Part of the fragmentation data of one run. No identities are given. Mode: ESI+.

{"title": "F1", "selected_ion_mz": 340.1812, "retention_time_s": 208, "ions": {"84.0791": 18,"116.0699": 18,"120.0501": 14,"124.0742": 21,"125.0782": 22,"129.1054": 16,"136.0741": 24,"137.0792": 19,"160.0774": 15,"164.0699": 77,"165.0738": 59,"180.1005": 18,"184.0869": 16,"265.0877": 16,"309.0689": 18,"315.6564": 23,"338.1751": 13,"340.1794": 100}}

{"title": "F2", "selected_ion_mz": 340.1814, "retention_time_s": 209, "ions": {"86.0951": 15,"124.0751": 20,"130.0866": 14,"136.0717": 10,"137.0766": 19,"150.0879": 10,"164.0704": 92,"165.0739": 100,"175.1180": 11,"182.0785": 45,"183.0836": 47,"188.0658": 9,"220.0312": 12,"265.1564": 9,"292.9824": 11,"315.6613": 10,"337.6685": 15,"340.1767": 51}}

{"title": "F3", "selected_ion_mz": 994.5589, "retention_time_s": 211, "ions": {"768.3093": 6,"768.3789": 100,"769.3791": 40,"770.3849": 7,"771.3907": 5,"991.3846": 5,"994.5485": 43}}

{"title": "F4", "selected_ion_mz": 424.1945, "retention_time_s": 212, "ions": {"124.0753": 19,"180.1011": 100,"181.1041": 12,"303.1711": 11}}

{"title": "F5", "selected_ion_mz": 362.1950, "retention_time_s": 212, "ions": {"86.0959": 100,"124.0755": 67,"133.0863": 32,"180.1025": 68,"187.1436": 87,"207.9982": 30,"227.0550": 36,"278.0998": 30,"284.0922": 37,"285.1150": 35,"299.1407": 35,"314.0495": 33,"320.9016": 35,"360.1781": 57,"360.2329": 47,"360.2961": 29}}

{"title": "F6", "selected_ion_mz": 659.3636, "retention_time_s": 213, "ions": {"70.0639": 14,"175.0701": 14,"229.1549": 100,"246.1086": 29,"288.1180": 9,"315.1347": 14,"333.1400": 33,"334.1442": 10,"430.1960": 11,"493.2876": 23,"493.7899": 16,"537.3076": 13,"593.7980": 9,"618.2676": 10,"638.3380": 9,"656.3209": 10,"657.3760": 15,"659.3560": 47}}

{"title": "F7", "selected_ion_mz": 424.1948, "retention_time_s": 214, "ions": {"120.0796": 7,"121.0835": 5,"124.0752": 19,"134.0970": 5,"138.0922": 9,"149.0622": 4,"162.0919": 4,"166.0880": 5,"180.1009": 100,"181.1037": 16,"209.1024": 6,"210.1147": 5,"299.1386": 4,"303.1700": 9}}

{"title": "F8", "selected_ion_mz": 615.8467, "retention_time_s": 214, "ions": {"131.0795": 8,"159.0747": 22,"229.1544": 100,"230.1565": 9,"246.1083": 26,"286.1421": 7,"346.1478": 7,"493.2894": 52,"493.7906": 23,"494.2878": 19,"527.8034": 11,"528.2979": 7,"536.8026": 17,"537.3056": 8,"537.8055": 9,"607.3427": 9,"613.2683": 7,"615.8417": 14}}

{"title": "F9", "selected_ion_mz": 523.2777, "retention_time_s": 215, "ions": {"86.0940": 6,"110.0699": 4,"116.0673": 4,"120.0792": 7,"136.0740": 5,"173.1308": 4,"199.1781": 4,"215.1362": 4,"222.1197": 5,"227.1748": 6,"228.1345": 5,"303.1696": 4,"350.1575": 5,"364.0908": 4,"416.1741": 4,"448.0892": 4,"520.2659": 17,"523.2700": 100}}

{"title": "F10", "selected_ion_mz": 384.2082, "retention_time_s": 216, "ions": {"119.0735": 6,"121.0851": 6,"133.0833": 8,"144.0732": 7,"166.0875": 9,"191.0858": 9,"254.0772": 6,"258.1384": 12,"259.1371": 7,"260.1194": 6,"264.1015": 6,"297.1117": 8,"318.0614": 6,"338.1901": 7,"351.1615": 12,"381.1898": 7,"382.1876": 11,"384.2031": 100}}

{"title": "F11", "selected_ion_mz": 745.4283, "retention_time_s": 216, "ions": {"129.0514": 3,"187.1436": 2,"207.1511": 2,"215.1400": 2,"242.1615": 2,"247.1115": 2,"284.1073": 2,"286.1335": 2,"303.1704": 2,"331.1233": 2,"564.0898": 2,"677.3982": 2,"741.3798": 3,"742.3815": 5,"743.4107": 2,"745.4204": 100}}

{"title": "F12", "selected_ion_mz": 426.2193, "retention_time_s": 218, "ions": {"72.0817": 2,"99.0501": 1,"124.0748": 1,"180.1034": 9,"185.1247": 1,"245.1744": 1,"253.1118": 1,"258.1227": 2,"283.0991": 2,"303.0848": 1,"304.1383": 2,"350.1068": 1,"417.0906": 1,"423.2057": 2,"423.7061": 6,"424.2038": 4,"424.7090": 2,"426.2142": 100}}

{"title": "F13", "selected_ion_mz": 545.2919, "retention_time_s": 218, "ions": {"84.0782": 3,"86.0974": 3,"89.0584": 2,"129.1020": 3,"133.0862": 3,"159.0894": 3,"185.1242": 2,"227.1753": 2,"304.1729": 4,"366.0712": 2,"532.2645": 2,"542.2200": 2,"542.2774": 19,"542.7775": 7,"543.2039": 3,"543.2849": 5,"543.7761": 4,"545.2863": 100}}

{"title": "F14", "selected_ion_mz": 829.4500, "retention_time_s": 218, "ions": {"205.1328": 3,"229.1386": 2,"389.0762": 2,"519.7014": 2,"621.2639": 2,"644.0074": 2,"827.3245": 2,"829.4411": 100}}

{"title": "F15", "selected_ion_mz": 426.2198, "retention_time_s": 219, "ions": {"86.0966": 5,"129.1016": 3,"133.0857": 3,"136.0773": 3,"164.0619": 2,"180.1023": 4,"230.1316": 3,"233.0566": 2,"243.1413": 3,"288.2114": 3,"303.1416": 3,"308.1306": 2,"327.1328": 3,"340.8965": 2,"361.1144": 2,"423.7079": 4,"424.2108": 2,"426.2152": 100}}

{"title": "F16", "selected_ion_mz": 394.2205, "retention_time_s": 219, "ions": {"120.0795": 7,"124.0747": 16,"180.1018": 100,"181.1054": 11,"303.1692": 5}}

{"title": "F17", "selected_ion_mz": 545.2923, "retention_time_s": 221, "ions": {"86.0950": 1,"89.0586": 2,"133.0842": 3,"177.1104": 1,"195.1242": 1,"215.1373": 1,"221.1046": 1,"237.1217": 1,"243.1240": 1,"261.1343": 1,"331.1752": 1,"349.1821": 1,"362.1457": 1,"501.1625": 1,"542.2756": 13,"542.7812": 10,"543.2800": 4,"545.2848": 100}}

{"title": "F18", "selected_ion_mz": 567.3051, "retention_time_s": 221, "ions": {"87.0432": 12,"133.0852": 12,"180.1000": 20,"217.1087": 12,"229.1528": 17,"303.1678": 17,"348.1388": 12,"375.2032": 15,"386.1825": 11,"437.2328": 12,"549.0245": 11,"556.3199": 11,"564.2894": 100,"564.7905": 51,"565.2189": 12,"565.2959": 44,"565.3706": 12,"565.7896": 14}}

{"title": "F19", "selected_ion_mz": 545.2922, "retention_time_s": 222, "ions": {"87.0440": 1,"89.0585": 2,"129.1069": 1,"133.0856": 4,"180.1016": 1,"215.1358": 1,"217.1041": 1,"261.1273": 1,"287.1482": 1,"300.1562": 1,"331.1734": 1,"349.1861": 1,"437.2266": 1,"542.2764": 15,"542.7753": 7,"543.2776": 6,"543.7858": 1,"545.2858": 100}}

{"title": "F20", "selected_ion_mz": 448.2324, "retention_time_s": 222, "ions": {"86.0955": 3,"124.0759": 5,"137.0592": 3,"180.0988": 3,"193.1284": 2,"219.1146": 2,"245.1857": 3,"302.1432": 2,"303.1737": 3,"308.1142": 2,"309.1288": 2,"369.8999": 2,"437.2362": 2,"445.2220": 5,"445.7228": 4,"446.1806": 2,"446.2086": 2,"448.2281": 100}}

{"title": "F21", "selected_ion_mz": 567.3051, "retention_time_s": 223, "ions": {"89.0595": 2,"133.0867": 3,"166.0873": 1,"177.1141": 1,"217.1064": 1,"287.1486": 1,"303.1710": 1,"305.1562": 1,"393.2104": 1,"403.1418": 1,"437.2361": 1,"564.2900": 10,"564.7922": 8,"565.2929": 5,"565.7947": 1,"567.2982": 100}}

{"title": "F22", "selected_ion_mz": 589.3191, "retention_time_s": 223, "ions": {"89.0591": 4,"133.0844": 2,"137.0571": 1,"215.1404": 1,"229.1523": 2,"237.1398": 1,"287.1465": 1,"303.1692": 3,"325.1693": 1,"349.1861": 1,"393.2094": 3,"573.2256": 1,"582.7449": 1,"586.3013": 14,"586.8026": 7,"587.3075": 3,"587.7980": 1,"589.3126": 100}}

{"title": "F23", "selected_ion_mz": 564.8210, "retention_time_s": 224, "ions": {"89.0587": 39,"133.0860": 100,"173.0803": 21,"177.1115": 50,"195.1234": 25,"199.0952": 21,"199.1815": 31,"217.1069": 28,"261.1293": 32,"287.1585": 20,"305.1540": 20,"331.1715": 29,"375.2025": 19,"393.2079": 52,"437.2355": 30,"556.3059": 41,"562.3387": 26,"563.2801": 19}}

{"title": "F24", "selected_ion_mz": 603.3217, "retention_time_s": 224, "ions": {"86.0951": 15,"89.0605": 18,"143.1172": 18,"159.0904": 19,"171.1096": 15,"180.1020": 10,"199.0954": 8,"215.1392": 8,"226.1213": 8,"263.1428": 8,"298.1276": 8,"304.1697": 12,"343.1634": 100,"464.2186": 23,"465.2279": 8,"567.2970": 72,"567.7997": 55,"568.2990": 10}}

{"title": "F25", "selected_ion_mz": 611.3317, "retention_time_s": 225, "ions": {"177.1122": 1,"211.0908": 1,"301.1526": 2,"331.1765": 1,"343.1635": 4,"344.1653": 4,"416.1616": 1,"467.2338": 1,"488.1984": 1,"492.7546": 1,"504.7420": 1,"554.2860": 1,"590.2899": 1,"608.3145": 24,"608.8154": 10,"609.3184": 10,"609.8174": 3,"611.3245": 100}}

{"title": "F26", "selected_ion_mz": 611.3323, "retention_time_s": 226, "ions": {"89.0605": 2,"133.0853": 2,"177.1101": 1,"181.0859": 1,"332.1921": 1,"343.1664": 1,"344.1655": 1,"375.1989": 1,"393.2066": 1,"434.2101": 1,"437.2357": 2,"477.2356": 1,"481.2537": 1,"608.3156": 16,"608.8198": 6,"609.3105": 4,"609.8193": 3,"611.3242": 100}}

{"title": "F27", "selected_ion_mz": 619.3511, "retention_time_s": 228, "ions": {"133.0859": 4,"289.9427": 4,"331.9554": 5,"351.9635": 6,"353.9558": 4,"393.9712": 22,"413.9794": 11,"415.2574": 6,"415.9724": 10,"416.9634": 5,"455.9883": 16,"475.9943": 19,"477.9886": 31,"540.0066": 100,"541.0034": 6,"558.0170": 32,"559.0188": 5,"589.3150": 7}}

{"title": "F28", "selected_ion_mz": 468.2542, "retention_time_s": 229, "ions": {"271.1454": 5,"285.1602": 21,"286.1628": 5,"343.1639": 14,"344.1721": 100,"345.1749": 20}}

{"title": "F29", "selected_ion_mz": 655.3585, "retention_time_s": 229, "ions": {"89.0584": 1,"133.0852": 2,"177.1104": 1,"180.1010": 1,"229.1156": 1,"349.1791": 2,"481.2777": 1,"596.1985": 1,"608.7843": 1,"609.3177": 1,"642.8151": 1,"644.3577": 2,"652.3400": 18,"652.8424": 10,"653.2124": 1,"653.3476": 5,"653.8423": 1,"655.3526": 100}}

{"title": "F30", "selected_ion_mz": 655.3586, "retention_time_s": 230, "ions": {"89.0591": 1,"133.0861": 3,"177.1099": 1,"243.1242": 1,"261.1330": 2,"263.1385": 1,"305.1608": 1,"327.1647": 1,"349.1880": 2,"481.2557": 2,"525.2872": 2,"589.3076": 1,"634.8328": 1,"652.3408": 10,"652.8444": 10,"653.3453": 6,"653.8420": 3,"655.3508": 100}}

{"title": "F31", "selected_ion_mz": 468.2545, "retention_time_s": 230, "ions": {"271.1433": 5,"285.1582": 23,"343.1638": 17,"344.1725": 100,"345.1753": 20,"466.2915": 5}}

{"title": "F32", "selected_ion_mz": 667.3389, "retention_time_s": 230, "ions": {"137.0605": 13,"215.1379": 8,"393.2109": 7,"412.1866": 7,"434.2098": 8,"437.2351": 8,"437.2719": 7,"544.2597": 7,"622.0370": 10,"633.3394": 96,"633.8397": 100,"634.3416": 35,"634.8577": 10,"641.3176": 74,"641.8240": 72,"642.3220": 26,"644.3474": 8,"664.3331": 12}}

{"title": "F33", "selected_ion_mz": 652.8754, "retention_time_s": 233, "ions": {"89.0590": 83,"131.0710": 10,"133.0847": 100,"173.0783": 11,"177.1125": 45,"217.1086": 13,"221.1369": 18,"261.1297": 17,"303.1374": 17,"303.1654": 12,"305.1560": 20,"341.1452": 24,"349.1879": 18,"393.2059": 27,"437.2355": 23,"481.2634": 19,"644.3557": 34,"644.8660": 21}}

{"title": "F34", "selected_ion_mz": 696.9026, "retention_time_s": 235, "ions": {"87.0452": 12,"89.0580": 47,"133.0844": 100,"134.0884": 11,"177.1126": 47,"195.1223": 13,"221.1365": 18,"229.1549": 12,"303.1708": 17,"305.1618": 14,"327.2068": 12,"331.1727": 21,"393.2088": 18,"437.2307": 11,"622.0318": 10,"679.8777": 15,"688.8892": 11,"695.2216": 17}}

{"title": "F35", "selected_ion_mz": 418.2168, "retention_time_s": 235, "ions": {"120.0811": 5,"235.1232": 10,"249.1395": 6,"294.1360": 100,"295.1406": 21}}

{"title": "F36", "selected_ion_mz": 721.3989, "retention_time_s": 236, "ions": {"89.0571": 2,"133.0841": 5,"177.1112": 2,"213.1246": 2,"261.1313": 2,"287.1451": 2,"569.3085": 2,"653.6617": 2,"702.2815": 2,"710.3987": 4,"711.4173": 2,"718.3138": 2,"718.3860": 11,"718.8830": 13,"719.2761": 3,"719.3895": 10,"719.8860": 2,"721.3906": 100}}

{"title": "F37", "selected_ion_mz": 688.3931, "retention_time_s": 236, "ions": {"87.0430": 20,"89.0600": 34,"133.0854": 100,"134.0915": 9,"177.1133": 33,"195.1230": 13,"217.1027": 19,"261.1291": 11,"287.1494": 16,"305.1558": 19,"331.1724": 11,"349.1858": 40,"393.2145": 19,"437.2325": 13,"481.2572": 16,"655.3451": 17,"685.8409": 13,"688.3869": 17}}

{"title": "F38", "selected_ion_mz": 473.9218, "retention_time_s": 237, "ions": {"86.0995": 20,"180.1000": 20,"199.1819": 75,"214.1792": 19,"227.1751": 63,"245.1790": 22,"313.1271": 21,"324.1410": 19,"346.1287": 34,"367.1976": 21,"402.4778": 21,"431.1390": 23,"435.1664": 19,"437.2346": 23,"438.2347": 23,"462.5498": 20,"471.9075": 100,"472.2443": 68}}

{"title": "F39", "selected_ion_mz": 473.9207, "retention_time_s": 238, "ions": {"86.0966": 40,"89.0610": 31,"133.0853": 19,"180.1015": 41,"200.1841": 20,"227.1739": 55,"229.1560": 17,"245.1818": 17,"347.1629": 18,"349.1926": 19,"353.1880": 19,"371.1693": 20,"377.1278": 20,"420.1917": 18,"432.1808": 16,"437.2466": 19,"471.9117": 74,"472.2442": 100}}

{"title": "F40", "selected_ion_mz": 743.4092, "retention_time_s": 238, "ions": {"89.0599": 7,"133.0880": 3,"175.0960": 2,"177.1138": 2,"261.1370": 4,"305.1508": 4,"393.2068": 3,"394.2136": 2,"436.2202": 3,"437.2376": 4,"644.0084": 6,"701.3201": 2,"732.9128": 3,"740.3369": 2,"740.3961": 12,"740.8936": 12,"741.3913": 9,"743.4030": 100}}

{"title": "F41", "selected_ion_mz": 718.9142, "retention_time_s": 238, "ions": {"87.0405": 23,"89.0579": 50,"133.0852": 100,"134.0882": 21,"177.1119": 52,"239.1492": 24,"283.1696": 20,"287.1464": 20,"303.1725": 18,"342.1838": 19,"371.2206": 26,"455.2481": 21,"481.2641": 31,"698.7933": 18,"710.3895": 31,"710.8990": 52,"716.2236": 25,"717.4044": 22}}

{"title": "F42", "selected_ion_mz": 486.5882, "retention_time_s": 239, "ions": {"87.0445": 23,"89.0591": 13,"110.0713": 13,"125.0792": 14,"159.0929": 14,"229.0919": 14,"229.1553": 18,"305.1590": 19,"325.1577": 14,"349.1374": 14,"359.1605": 36,"360.1567": 18,"361.1408": 15,"403.7446": 13,"466.2820": 14,"470.2395": 15,"484.3026": 14,"486.5825": 100}}

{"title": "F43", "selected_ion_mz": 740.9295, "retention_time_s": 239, "ions": {"89.0584": 26,"131.0694": 20,"133.0841": 100,"177.1121": 52,"180.1042": 29,"283.1653": 21,"287.1551": 18,"303.1723": 37,"305.1583": 33,"327.2073": 37,"335.1476": 18,"349.1816": 31,"371.2288": 20,"393.2063": 24,"437.2347": 24,"439.0914": 19,"644.0154": 66,"732.9095": 25}}

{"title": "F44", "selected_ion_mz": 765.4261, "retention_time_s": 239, "ions": {"89.0616": 3,"116.0689": 3,"131.0717": 3,"133.0834": 4,"177.1124": 4,"261.1315": 7,"303.1689": 6,"393.2053": 4,"457.1760": 3,"481.2603": 10,"630.0568": 3,"754.3309": 3,"754.4312": 6,"762.4056": 9,"762.9086": 10,"763.3063": 5,"763.3913": 9,"765.4156": 100}}

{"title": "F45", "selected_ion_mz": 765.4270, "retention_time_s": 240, "ions": {"89.0605": 10,"133.0869": 9,"136.0770": 5,"177.1168": 5,"287.1430": 4,"371.2239": 4,"375.2021": 5,"464.1937": 3,"591.0128": 3,"636.0064": 4,"644.0119": 5,"754.4257": 6,"762.4194": 6,"762.9148": 11,"763.3126": 6,"763.3574": 4,"763.4028": 7,"765.4166": 100}}

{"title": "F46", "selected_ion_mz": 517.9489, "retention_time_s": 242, "ions": {"89.0600": 6,"133.0868": 15,"142.9494": 6,"180.1021": 14,"210.0840": 6,"303.1695": 16,"305.1562": 6,"349.1717": 5,"351.1659": 7,"360.1102": 6,"375.1874": 6,"437.2296": 13,"481.2548": 9,"501.5961": 6,"515.9319": 28,"516.1924": 6,"516.2721": 19,"517.9415": 100}}

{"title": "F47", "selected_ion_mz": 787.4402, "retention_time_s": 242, "ions": {"133.0857": 85,"177.1133": 40,"321.2441": 39,"340.1786": 38,"440.1175": 36,"577.0591": 40,"607.5548": 40,"697.6616": 36,"704.8928": 45,"716.7819": 39,"776.9069": 53,"784.3508": 37,"784.4152": 74,"784.9200": 50,"785.4034": 100}}

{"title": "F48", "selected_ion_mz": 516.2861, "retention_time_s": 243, "ions": {"89.0580": 56,"124.0741": 100,"133.0885": 56,"166.0876": 72,"177.1111": 50,"180.1068": 48,"217.1008": 73,"261.1326": 56,"303.1708": 49,"304.1716": 50,"371.1602": 50,"372.1694": 52,"373.1753": 60,"375.1962": 97,"413.9958": 48,"437.2312": 56,"481.2687": 64,"513.2985": 81}}

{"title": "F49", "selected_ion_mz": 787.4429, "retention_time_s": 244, "ions": {"133.0863": 33,"177.1158": 50,"283.1762": 20,"287.1491": 25,"305.1592": 24,"327.1974": 18,"459.2869": 23,"507.2840": 24,"586.2723": 17,"615.3353": 21,"708.9371": 18,"776.4464": 21,"776.9305": 25,"784.4141": 47,"784.9164": 100,"785.3659": 38,"785.4410": 33,"785.9190": 28}}

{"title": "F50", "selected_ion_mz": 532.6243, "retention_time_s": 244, "ions": {"89.0599": 15,"133.0853": 16,"177.1077": 18,"343.0924": 15,"349.1831": 22,"374.1766": 15,"393.2188": 15,"395.1425": 20,"406.1902": 17,"481.2524": 15,"487.1706": 25,"514.2403": 16,"515.2683": 16,"525.2842": 16,"526.2879": 18,"530.2422": 18,"530.6125": 100,"530.9454": 64}}

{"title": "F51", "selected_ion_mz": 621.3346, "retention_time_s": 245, "ions": {"373.1762": 100,"374.1796": 25,"393.9698": 11,"413.9736": 8,"415.9745": 10,"455.9898": 8,"464.2173": 26,"465.2251": 38,"466.2304": 14,"475.9920": 7,"477.9889": 17,"496.2451": 20,"497.2507": 12,"540.0063": 60,"541.0089": 7,"558.0185": 20,"589.3021": 19,"590.3054": 6}}

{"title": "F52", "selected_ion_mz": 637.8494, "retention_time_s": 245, "ions": {"185.1631": 12,"226.1171": 7,"229.1553": 61,"230.1570": 9,"345.1454": 100,"346.1479": 19,"355.1594": 12,"358.2000": 5,"469.2452": 6,"470.2280": 38,"471.2295": 10,"480.2208": 6,"502.2241": 6,"514.2161": 10,"515.2317": 7,"545.3087": 7,"583.3106": 24,"635.2780": 9}}

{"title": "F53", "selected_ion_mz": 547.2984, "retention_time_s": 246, "ions": {"89.0581": 11,"133.0862": 7,"180.1014": 38,"191.1046": 6,"303.1718": 82,"304.1753": 10,"341.1464": 7,"373.1846": 7,"417.0936": 6,"419.2278": 6,"452.9233": 7,"465.2177": 9,"508.1736": 7,"525.2886": 7,"545.2817": 23,"545.3575": 7,"545.6198": 15,"547.2930": 100}}

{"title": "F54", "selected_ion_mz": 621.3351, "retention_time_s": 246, "ions": {"343.1638": 8,"357.1465": 6,"373.1762": 100,"374.1783": 25,"393.9725": 8,"415.9738": 7,"455.9883": 9,"464.2193": 28,"465.2239": 28,"466.2318": 13,"475.9950": 10,"477.9886": 26,"496.2462": 12,"497.2499": 10,"540.0059": 54,"541.0089": 6,"558.0145": 20,"589.3013": 11}}

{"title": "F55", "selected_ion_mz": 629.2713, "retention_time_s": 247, "ions": {"343.1652": 40,"344.1711": 10,"365.1483": 6,"381.1104": 24,"382.1273": 10,"399.1223": 56,"400.1261": 21,"462.2082": 9,"467.2386": 6,"505.1868": 10,"506.1959": 78,"507.2015": 21,"508.2029": 7,"524.2111": 16,"591.3184": 28,"592.3201": 13,"622.0275": 17,"629.2650": 100}}

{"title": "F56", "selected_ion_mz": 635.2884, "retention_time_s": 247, "ions": {"343.1624": 39,"345.1495": 13,"365.1455": 9,"381.1086": 6,"387.1292": 100,"388.1330": 33,"389.1457": 15,"468.2267": 16,"506.1923": 6,"511.2047": 8,"512.2105": 64,"513.2181": 26,"591.3115": 16,"592.3221": 7,"613.3049": 11,"615.2797": 12,"633.2754": 7,"635.2803": 79}}

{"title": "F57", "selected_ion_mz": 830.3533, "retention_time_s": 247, "ions": {"180.1028": 44,"181.1070": 4,"301.1624": 4,"303.1706": 100,"304.1716": 16,"343.1561": 5,"391.1047": 5,"403.0960": 6,"525.2938": 5,"528.1773": 20,"529.1819": 5,"591.3171": 12,"613.2961": 6,"629.2682": 6}}

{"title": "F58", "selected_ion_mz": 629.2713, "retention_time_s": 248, "ions": {"343.1645": 59,"344.1679": 9,"381.1131": 21,"382.1198": 14,"399.1209": 63,"400.1282": 21,"467.2465": 7,"505.1864": 11,"506.1942": 100,"507.2019": 31,"508.2047": 9,"524.2055": 21,"525.2122": 7,"591.3126": 21,"592.3265": 9,"622.0307": 25,"623.0339": 6,"629.2667": 92}}

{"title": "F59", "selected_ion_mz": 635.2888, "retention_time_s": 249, "ions": {"343.1639": 23,"344.1742": 7,"345.1405": 8,"365.1443": 12,"387.1284": 100,"388.1317": 35,"389.1450": 19,"468.2219": 13,"498.1946": 10,"510.2047": 7,"511.2055": 6,"512.2142": 69,"513.2161": 23,"591.3138": 23,"592.3166": 9,"613.2974": 8,"616.2798": 6,"635.2805": 72}}

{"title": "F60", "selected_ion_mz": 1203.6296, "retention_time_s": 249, "ions": {"591.3204": 45,"591.9963": 5,"592.3246": 23,"593.3223": 11,"594.3247": 7,"613.2986": 100,"614.3051": 49,"615.3035": 17}}

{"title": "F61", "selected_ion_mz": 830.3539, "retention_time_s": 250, "ions": {"116.0711": 4,"133.0841": 7,"180.1019": 57,"181.1046": 10,"261.1328": 5,"301.1503": 5,"303.1701": 100,"304.1714": 16,"403.0937": 12,"528.1766": 12,"622.0217": 5,"644.0222": 7,"737.2886": 4}}

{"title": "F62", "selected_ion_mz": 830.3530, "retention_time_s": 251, "ions": {"180.1012": 41,"181.1059": 7,"303.1703": 100,"304.1722": 13,"403.0946": 10,"528.1785": 17}}

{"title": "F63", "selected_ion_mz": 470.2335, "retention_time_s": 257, "ions": {"91.0520": 5,"105.0683": 7,"138.0516": 5,"166.0470": 6,"255.1329": 4,"299.1342": 11,"343.1655": 5,"344.1655": 7,"345.1442": 100,"346.1463": 25,"415.2294": 5,"417.2317": 4,"435.2392": 6}}

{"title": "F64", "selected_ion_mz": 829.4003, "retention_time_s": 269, "ions": {"146.0598": 7,"250.1545": 100,"251.1559": 12,"299.1349": 6,"310.1907": 12,"338.1839": 15,"339.1956": 5,"356.1971": 19,"357.1933": 7,"474.1974": 10,"475.2047": 5,"591.3166": 8,"592.3128": 5,"622.0461": 5,"723.3432": 12,"724.3553": 10,"811.3710": 8,"829.3966": 57}}

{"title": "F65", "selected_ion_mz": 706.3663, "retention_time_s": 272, "ions": {"261.1622": 5,"301.1608": 5,"303.1676": 9,"313.1473": 5,"343.1655": 5,"369.1314": 6,"456.2523": 8,"458.2054": 99,"459.2111": 47,"460.0721": 6,"460.2252": 8,"582.2942": 6,"583.2899": 8,"615.3040": 6,"644.0089": 8,"669.2309": 6,"684.2381": 5,"706.3593": 100}}

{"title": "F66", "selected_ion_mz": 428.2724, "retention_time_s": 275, "ions": {"95.0864": 13,"124.0737": 13,"145.0998": 15,"149.1309": 12,"180.1022": 13,"247.1692": 18,"250.1706": 12,"276.7325": 14,"294.1375": 17,"301.2183": 16,"337.2551": 13,"355.2638": 100,"356.2719": 46,"373.2732": 49,"385.1923": 20,"412.3265": 12,"426.2170": 14,"428.2690": 90}}

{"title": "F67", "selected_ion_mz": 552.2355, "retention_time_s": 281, "ions": {"395.2244": 23,"411.2155": 17,"412.2242": 10,"413.2375": 27,"429.2330": 24,"431.2443": 9,"432.2424": 7,"447.2415": 100,"448.2445": 15,"493.1898": 17,"509.1878": 22,"510.1964": 8,"511.2020": 16,"527.2000": 76,"528.2057": 28,"529.2037": 8,"545.2100": 32,"549.3796": 8}}

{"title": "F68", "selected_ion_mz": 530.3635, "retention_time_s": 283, "ions": {"105.0722": 7,"110.0713": 38,"124.0721": 6,"156.0767": 100,"166.0807": 6,"190.9501": 6,"229.1592": 8,"231.1760": 6,"321.2555": 7,"413.2379": 11,"429.2373": 7,"466.3448": 7,"494.3414": 38,"495.3423": 21,"512.2849": 6,"512.3497": 56,"513.3575": 21,"530.3581": 52}}

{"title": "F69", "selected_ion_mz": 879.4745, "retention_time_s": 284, "ions": {"166.0908": 3,"177.0495": 3,"291.1291": 4,"353.2267": 5,"357.2945": 3,"589.3022": 3,"599.7609": 3,"615.2311": 4,"631.3148": 21,"632.3258": 9,"633.3232": 5,"703.3268": 5,"752.8970": 3,"754.3897": 3,"755.3954": 5,"877.3065": 3,"877.4373": 3,"879.4651": 100}}

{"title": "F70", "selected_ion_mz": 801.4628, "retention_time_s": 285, "ions": {"148.1106": 14,"180.1020": 21,"192.1000": 4,"209.1300": 16,"291.1720": 18,"292.1737": 6,"303.1696": 60,"304.1742": 24,"345.0567": 5,"374.2077": 14,"387.2089": 19,"388.2154": 5,"499.2900": 43,"500.2947": 9,"511.2901": 100,"512.2925": 25,"513.2946": 6,"676.3751": 14}}

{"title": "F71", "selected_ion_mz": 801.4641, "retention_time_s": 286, "ions": {"180.1031": 18,"209.1274": 18,"291.1839": 8,"303.1703": 96,"304.1750": 16,"374.2033": 19,"375.2142": 9,"387.2142": 18,"388.2244": 6,"422.1726": 6,"499.2897": 19,"500.3060": 6,"511.2904": 100,"512.2964": 25,"674.1984": 5,"676.3735": 17,"677.3613": 10,"715.0374": 6}}

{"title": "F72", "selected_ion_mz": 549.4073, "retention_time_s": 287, "ions": {"107.0883": 5,"175.1177": 5,"180.1044": 8,"393.2155": 4,"395.2267": 7,"411.2187": 16,"413.2366": 6,"429.2281": 4,"431.2447": 4,"445.2238": 4,"447.2408": 5,"491.1725": 4,"509.1844": 6,"527.1993": 10,"528.2040": 4,"547.3186": 4,"547.3545": 4,"549.4012": 100}}

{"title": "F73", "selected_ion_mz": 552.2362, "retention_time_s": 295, "ions": {"133.0858": 6,"357.2785": 11,"395.2254": 42,"396.2249": 12,"413.2355": 100,"414.2394": 18,"431.2474": 42,"432.2488": 15,"449.2563": 18,"493.1932": 49,"494.1971": 7,"495.1851": 6,"511.2040": 78,"512.2105": 17,"513.2054": 6,"529.2138": 60,"530.2136": 17,"547.2220": 7}}

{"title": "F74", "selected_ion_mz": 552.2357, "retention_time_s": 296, "ions": {"303.1263": 5,"317.1427": 5,"357.2816": 8,"395.2236": 50,"396.2231": 12,"413.2364": 100,"414.2417": 29,"431.2483": 45,"432.2484": 13,"449.2595": 22,"493.1920": 60,"494.1966": 7,"511.2042": 49,"512.2057": 16,"513.2075": 5,"529.2151": 36,"530.2180": 7,"547.2195": 12}}

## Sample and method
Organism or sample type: Homo sapiens
Instrument: maXis
Preparation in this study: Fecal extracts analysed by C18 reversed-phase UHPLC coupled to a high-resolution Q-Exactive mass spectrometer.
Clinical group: Crohn's disease
Material: feces
Title: IBD Severity Part 2 Human Samples
